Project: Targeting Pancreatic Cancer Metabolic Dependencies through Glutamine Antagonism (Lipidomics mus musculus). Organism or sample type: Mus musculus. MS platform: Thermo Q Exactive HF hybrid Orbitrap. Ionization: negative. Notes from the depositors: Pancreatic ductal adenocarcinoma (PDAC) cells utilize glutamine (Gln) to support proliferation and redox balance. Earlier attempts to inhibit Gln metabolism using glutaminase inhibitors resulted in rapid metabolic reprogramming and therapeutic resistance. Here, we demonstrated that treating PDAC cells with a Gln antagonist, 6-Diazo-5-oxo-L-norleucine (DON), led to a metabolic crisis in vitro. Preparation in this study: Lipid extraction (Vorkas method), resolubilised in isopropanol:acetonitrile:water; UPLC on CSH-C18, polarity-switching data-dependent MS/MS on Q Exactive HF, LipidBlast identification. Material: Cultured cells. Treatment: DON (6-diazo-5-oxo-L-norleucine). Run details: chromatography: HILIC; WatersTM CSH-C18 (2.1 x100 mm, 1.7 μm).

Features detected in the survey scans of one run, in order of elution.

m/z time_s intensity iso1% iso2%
657.532 896 7.5e4 33 -
647.503 896 6.7e4 - -
857.676 897 3.2e5 51 14
754.576 897 2.2e5 45 13
856.644 897 1.1e5 53 -
395.389 899 1.7e5 31 -
716.561 899 1.5e5 51 9
831.660 899 1.2e5 53 -
839.685 899 9.4e4 50 -
816.613 899 7.5e4 - -
830.629 900 4.6e5 53 -
778.576 900 1.1e5 52 -
780.592 900 9.2e4 56 -
646.565 902 2.9e5 42 -
752.560 902 2.2e5 41 -
806.629 904 5.6e5 50 13
639.521 904 7.4e4 43 -
792.613 904 7.3e4 45 -
626.548 905 6.4e5 36 7
623.573 905 3.0e5 43 8
858.660 905 2.4e5 53 15
599.530 905 1.5e5 38 27
609.558 905 1.2e5 43 -
835.619 905 1.0e5 51 17
832.644 906 1.7e6 53 15
818.629 906 2.4e5 - -
914.648 906 1.8e5 54 14
780.592 906 1.2e5 47 15
685.542 906 1.0e5 40 -
808.600 906 9.2e4 68 32
900.632 906 8.4e4 54 19
754.576 909 1.8e5 47 -
728.561 912 1.0e6 46 -
810.564 912 1.2e5 48 -
610.542 913 1.3e5 39 -
613.516 913 1.0e5 29 -
687.578 914 1.0e5 46 -
677.537 914 7.4e4 44 -
871.691 916 5.6e6 56 16
857.676 916 5.9e5 58 16
953.694 916 5.2e5 65 24
874.660 916 2.9e5 52 17
847.647 916 2.7e5 - -
939.679 916 2.0e5 56 12
693.579 916 1.3e5 37 -
1035.698 916 9.9e4 54 -
1021.682 916 8.4e4 49 -
929.650 916 8.1e4 78 34
797.655 916 7.5e4 39 -
956.668 916 7.1e4 56 -
730.576 918 1.0e6 45 11
848.650 918 2.6e5 - -
756.592 918 1.8e5 - -
900.670 918 1.7e5 43 15
812.579 918 9.5e4 57 -
1010.711 918 6.9e4 - -
845.676 919 3.6e6 53 15
529.462 919 1.2e6 39 8
831.660 919 4.0e5 49 13
927.679 919 3.5e5 56 -
821.631 919 2.1e5 45 -
913.663 919 1.2e5 60 -
875.658 919 1.1e5 44 15
1009.681 919 6.8e4 - -
687.557 921 1.5e5 48 -
661.541 921 8.4e4 49 -
611.526 921 7.1e4 41 -
627.521 922 2.4e5 40 -
757.595 922 9.2e4 23 -
653.536 923 1.1e6 43 10
703.552 923 4.1e5 49 -
639.521 923 2.0e5 43 -
629.492 923 1.1e5 43 -
689.537 923 1.0e5 44 -
656.511 925 1.1e5 22 -
679.552 926 1.0e6 44 12
665.537 926 2.3e5 44 11
655.508 926 1.2e5 - -
682.527 926 1.1e5 38 -
872.641 926 6.9e4 - -
868.689 929 5.4e5 55 17
871.664 929 2.9e5 57 15
844.645 929 2.8e5 - -
854.673 929 8.0e4 49 -
873.707 930 5.7e5 58 18
845.648 930 5.6e5 46 13
955.710 930 6.8e4 69 -
624.557 931 3.8e6 42 9
627.532 931 2.3e6 38 8
610.542 931 1.3e6 42 -
842.673 931 1.0e6 51 16
600.513 931 6.4e5 38 31
818.629 931 4.8e5 51 -
847.691 931 4.7e5 49 15
655.563 931 3.0e5 40 -
828.658 931 1.3e5 58 -
924.677 931 1.2e5 - -
782.652 931 1.0e5 - -
821.628 931 7.3e4 23 -
652.589 933 1.3e5 58 -
